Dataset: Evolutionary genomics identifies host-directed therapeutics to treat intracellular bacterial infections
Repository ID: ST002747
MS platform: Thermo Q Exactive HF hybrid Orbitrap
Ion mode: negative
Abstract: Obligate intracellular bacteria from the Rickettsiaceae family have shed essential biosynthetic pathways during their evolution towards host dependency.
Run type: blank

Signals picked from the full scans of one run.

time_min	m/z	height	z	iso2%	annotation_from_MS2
1.16	173.1183	1.0e6	-	-	C9H17O3-
1.17	311.1864	8.3e5	1	-
1.17	61.9883	1.1e6	-	-
1.18	91.0037	9.1e6	-	-
1.19	397.2267	1.8e6	1	-
1.20	239.1290	4.5e6	1	-	C13H19O4-
1.20	195.1390	9.1e5	-	-
1.22	252.0735	2.5e6	1	9	C9H18NO3S2-
1.22	173.1183	1.1e6	1	-	C9H17O3-
1.22	441.2530	7.7e5	1	-
1.22	225.0170	7.5e5	-	-
1.23	235.9261	8.2e5	-	-
1.24	339.2000	1.7e7	1	4
1.25	145.0870	6.4e5	-	-
1.25	89.0245	1.8e6	1	-
1.25	171.0663	9.7e5	1	-	C8H11O4-
1.25	471.1147	6.7e5	1	-
1.26	325.1844	3.2e7	1	4	C18H29O3S-
1.26	91.0037	1.1e7	-	-
1.26	126.9050	3.9e6	-	-
1.26	144.9918	2.4e6	-	-
1.26	316.7390	1.1e6	-	-
1.26	87.0088	6.8e5	-	-
1.27	227.0925	1.2e6	-	-	C11H15O5-
1.27	457.0992	6.0e5	-	-
1.28	213.9638	1.4e7	1	8	C7H4NO3S2-
1.28	417.2107	6.3e5	-	-	C24H33O4S-
1.29	112.9884	5.6e6	-	-
1.30	394.8906	2.5e7	1	3
1.30	226.9785	2.3e7	1	-	C4HF6O4-
1.30	113.9888	1.1e7	1	-
1.30	113.0077	8.6e6	-	-
1.30	112.9823	8.4e6	-	-
1.30	112.9626	7.5e6	-	-
1.30	112.9810	5.1e6	-	-
1.30	392.8955	1.8e6	-	-
1.30	112.9796	1.8e6	-	-
1.30	316.8743	1.1e6	-	-
1.30	608.8088	8.3e5	-	-
1.30	326.9033	7.4e5	-	-
